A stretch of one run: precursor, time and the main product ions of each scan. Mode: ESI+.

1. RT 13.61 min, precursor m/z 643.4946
* Masse 643.4883, Int. 999
* Masse 641.3422, Int. 216
* Masse 388.2299, Int. 127
* Masse 389.2315, Int. 85
* Masse 283.2652, Int. 80
* Masse 178.0688, Int. 75
* Masse 640.5483, Int. 69
* Masse 259.1149, Int. 56
* Masse 622.5344, Int. 51
* Masse 641.4228, Int. 41
* Masse 363.2411, Int. 37
* Masse 284.2646, Int. 36

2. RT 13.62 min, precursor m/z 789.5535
* Masse 789.5490, Int. 999
* Masse 279.0869, Int. 186
* Masse 677.4243, Int. 102
* Masse 729.5291, Int. 99
* Masse 786.5855, Int. 96
* Masse 787.5847, Int. 66
* Masse 617.4011, Int. 64
* Masse 235.0946, Int. 59
* Masse 297.0962, Int. 48
* Masse 207.1006, Int. 48
* Masse 730.5292, Int. 45
* Masse 678.4294, Int. 34
* Masse 280.0893, Int. 33
* Masse 674.4592, Int. 32
* Masse 505.2769, Int. 29
* Masse 353.1582, Int. 27
* Masse 261.0763, Int. 27
* Masse 731.5403, Int. 26
* Masse 217.0867, Int. 25
* Masse 233.0792, Int. 24
* Masse 561.3387, Int. 23
* Masse 673.4717, Int. 20
* Masse 251.0914, Int. 20
* Masse 618.4066, Int. 18
* Masse 208.1022, Int. 17
* Masse 317.1719, Int. 16
* Masse 396.4174, Int. 15
* Masse 619.4096, Int. 15

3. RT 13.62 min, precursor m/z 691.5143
* Masse 691.5096, Int. 999
* Masse 689.4934, Int. 382
* Masse 579.3815, Int. 326
* Masse 577.3682, Int. 162
* Masse 578.3621, Int. 111
* Masse 465.2464, Int. 93
* Masse 689.6680, Int. 68
* Masse 467.2614, Int. 62
* Masse 468.2535, Int. 62
* Masse 687.5309, Int. 61
* Masse 580.3787, Int. 61
* Masse 355.1331, Int. 58
* Masse 688.6251, Int. 48
* Masse 213.1187, Int. 45
* Masse 581.3862, Int. 45
* Masse 128.1184, Int. 42
* Masse 226.1627, Int. 42
* Masse 503.2917, Int. 41
* Masse 391.1756, Int. 39
* Masse 635.4689, Int. 33
* Masse 622.5543, Int. 32
* Masse 687.4451, Int. 31
* Masse 689.3145, Int. 29
* Masse 533.3931, Int. 28
* Masse 466.2555, Int. 27
* Masse 640.5516, Int. 27
* Masse 649.6164, Int. 27

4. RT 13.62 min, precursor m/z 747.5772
* Masse 747.5730, Int. 999
* Masse 745.5596, Int. 266
* Masse 635.4466, Int. 247
* Masse 709.3845, Int. 186
* Masse 636.4532, Int. 127
* Masse 711.3768, Int. 94
* Masse 146.1177, Int. 88
* Masse 195.1004, Int. 74
* Masse 195.0047, Int. 68
* Masse 710.3743, Int. 65
* Masse 745.0333, Int. 60
* Masse 209.0906, Int. 59
* Masse 743.5904, Int. 59
* Masse 131.1641, Int. 58
* Masse 521.3220, Int. 53
* Masse 743.5387, Int. 52
* Masse 374.2660, Int. 51
* Masse 177.0804, Int. 50
* Masse 745.4915, Int. 50
* Masse 745.4471, Int. 44
* Masse 745.6459, Int. 44
* Masse 635.2838, Int. 41
* Masse 634.4199, Int. 38
* Masse 744.5432, Int. 36
* Masse 731.4836, Int. 35
* Masse 372.2442, Int. 34

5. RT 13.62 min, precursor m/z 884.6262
* Masse 884.6209, Int. 999
* Masse 609.2667, Int. 237
* Masse 591.2618, Int. 168
* Masse 607.2902, Int. 145
* Masse 122.0944, Int. 132
* Masse 712.4790, Int. 129
* Masse 374.1583, Int. 125
* Masse 825.6036, Int. 123
* Masse 775.5373, Int. 105
* Masse 549.2573, Int. 103
* Masse 559.2363, Int. 94
* Masse 882.5751, Int. 90
* Masse 608.2719, Int. 86
* Masse 610.2679, Int. 85
* Masse 533.2551, Int. 85
* Masse 503.2450, Int. 74
* Masse 881.5884, Int. 74
* Masse 550.2494, Int. 70
* Masse 392.1696, Int. 67
* Masse 592.2651, Int. 67
* Masse 217.1137, Int. 66
* Masse 511.3032, Int. 63
* Masse 824.6115, Int. 62
* Masse 547.2355, Int. 61
* Masse 772.4885, Int. 61
* Masse 284.1621, Int. 60
* Masse 300.1587, Int. 60
* Masse 118.0892, Int. 59

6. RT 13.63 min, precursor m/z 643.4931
* Masse 643.4892, Int. 999
* Masse 388.2295, Int. 273
* Masse 641.3351, Int. 153
* Masse 641.5011, Int. 130
* Masse 179.0708, Int. 117
* Masse 338.2081, Int. 109
* Masse 640.5707, Int. 68
* Masse 178.0718, Int. 60
* Masse 623.5455, Int. 60
* Masse 192.0804, Int. 59
* Masse 370.2093, Int. 59
* Masse 304.1697, Int. 57
* Masse 356.2029, Int. 57
* Masse 389.2267, Int. 57
* Masse 640.4799, Int. 57
* Masse 365.1859, Int. 56
* Masse 640.4166, Int. 56
* Masse 641.7153, Int. 56

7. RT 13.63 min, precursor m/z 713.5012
* Masse 713.4980, Int. 999
* Masse 627.4609, Int. 179
* Masse 710.6164, Int. 128
* Masse 628.4720, Int. 114
* Masse 541.4202, Int. 104
* Masse 419.2499, Int. 89
* Masse 190.1240, Int. 83
* Masse 105.0686, Int. 70
* Masse 629.5704, Int. 61
* Masse 668.5416, Int. 58
* Masse 710.6667, Int. 57
* Masse 711.5876, Int. 55
* Masse 420.2455, Int. 51
* Masse 710.5646, Int. 51
* Masse 711.3554, Int. 51

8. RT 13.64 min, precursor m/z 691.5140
* Masse 691.5123, Int. 999
* Masse 689.4972, Int. 267
* Masse 579.3860, Int. 141
* Masse 577.3683, Int. 85
* Masse 580.3883, Int. 69
* Masse 688.6350, Int. 61
* Masse 353.1255, Int. 47
* Masse 689.5887, Int. 47
* Masse 688.5158, Int. 42
* Masse 493.2578, Int. 34
* Masse 578.3770, Int. 33
* Masse 204.1537, Int. 30
* Masse 155.0639, Int. 30
* Masse 649.6320, Int. 29
* Masse 391.2517, Int. 27
* Masse 449.2410, Int. 27
* Masse 465.2400, Int. 27
* Masse 689.6509, Int. 25
* Masse 635.4595, Int. 25
* Masse 265.1764, Int. 24
* Masse 505.2985, Int. 23
* Masse 577.4333, Int. 23
* Masse 467.2634, Int. 21
* Masse 576.2913, Int. 19

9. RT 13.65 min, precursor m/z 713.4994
* Masse 713.4968, Int. 999
* Masse 627.4581, Int. 255
* Masse 628.4658, Int. 142
* Masse 711.4542, Int. 101
* Masse 711.5965, Int. 84
* Masse 710.5961, Int. 74
* Masse 401.1877, Int. 72
* Masse 164.1536, Int. 61
* Masse 541.4153, Int. 60
* Masse 170.1003, Int. 59
* Masse 711.7130, Int. 52
* Masse 180.0987, Int. 43
* Masse 474.3737, Int. 40
* Masse 710.6625, Int. 38
* Masse 626.5702, Int. 34
* Masse 140.0566, Int. 34

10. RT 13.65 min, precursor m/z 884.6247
* Masse 884.6227, Int. 999
* Masse 609.2734, Int. 182
* Masse 825.5957, Int. 166
* Masse 591.2573, Int. 159
* Masse 374.1612, Int. 157
* Masse 392.1669, Int. 144
* Masse 328.1575, Int. 119
* Masse 122.0954, Int. 114
* Masse 824.5999, Int. 111
* Masse 607.2839, Int. 104
* Masse 302.1749, Int. 101
* Masse 882.6472, Int. 88
* Masse 282.1452, Int. 81
* Masse 712.4876, Int. 81
* Masse 610.2707, Int. 79
* Masse 772.4933, Int. 78
* Masse 608.2586, Int. 72
* Masse 217.1060, Int. 70
* Masse 357.1563, Int. 64
* Masse 608.2977, Int. 63
* Masse 775.5456, Int. 63
* Masse 881.6003, Int. 58
* Masse 146.1099, Int. 57
* Masse 776.5357, Int. 57
* Masse 445.2581, Int. 57
* Masse 592.2707, Int. 57
* Masse 833.9559, Int. 56
* Masse 624.4346, Int. 55

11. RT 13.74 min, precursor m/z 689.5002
* Masse 689.4972, Int. 999
* Masse 577.3721, Int. 477
* Masse 579.3830, Int. 181
* Masse 465.2472, Int. 130
* Masse 578.3759, Int. 109
* Masse 687.5393, Int. 105
* Masse 468.2630, Int. 61
* Masse 105.0662, Int. 58
* Masse 353.1203, Int. 58
* Masse 467.2615, Int. 55
* Masse 580.3770, Int. 51
* Masse 372.2356, Int. 47
* Masse 187.0949, Int. 44
* Masse 391.2424, Int. 42
* Masse 685.3701, Int. 41
* Masse 512.7499, Int. 38
* Masse 443.2346, Int. 37
* Masse 466.2404, Int. 37
* Masse 121.0895, Int. 36
* Masse 403.2343, Int. 33
* Masse 289.1215, Int. 32
* Masse 390.2482, Int. 32
* Masse 152.0484, Int. 30
* Masse 679.4401, Int. 30
* Masse 687.4595, Int. 30
* Masse 687.3671, Int. 30
* Masse 579.4877, Int. 28
* Masse 335.1156, Int. 28

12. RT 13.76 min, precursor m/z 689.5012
* Masse 689.4971, Int. 999
* Masse 577.3749, Int. 551
* Masse 578.3754, Int. 253
* Masse 465.2432, Int. 151
* Masse 687.5457, Int. 132
* Masse 686.4492, Int. 92
* Masse 579.3809, Int. 86
* Masse 503.3106, Int. 64
* Masse 459.3059, Int. 62
* Masse 436.1583, Int. 61
* Masse 685.9935, Int. 60
* Masse 686.3934, Int. 59
* Masse 353.1306, Int. 57
* Masse 466.2573, Int. 56
* Masse 391.2867, Int. 55
* Masse 409.1871, Int. 54
* Masse 437.2233, Int. 47
* Masse 575.4263, Int. 46
* Masse 686.9877, Int. 46
* Masse 685.5350, Int. 45
* Masse 372.2425, Int. 44
* Masse 406.3841, Int. 43
* Masse 603.5241, Int. 43
* Masse 686.5215, Int. 42
* Masse 156.1396, Int. 41

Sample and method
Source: Cyanobacteria
Instrument: maXis
Preparation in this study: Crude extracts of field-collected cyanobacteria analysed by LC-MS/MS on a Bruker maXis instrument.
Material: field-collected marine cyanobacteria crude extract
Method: maXis LC-MS/MS
Dataset: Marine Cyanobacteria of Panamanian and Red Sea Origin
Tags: cyanobacteria
Repository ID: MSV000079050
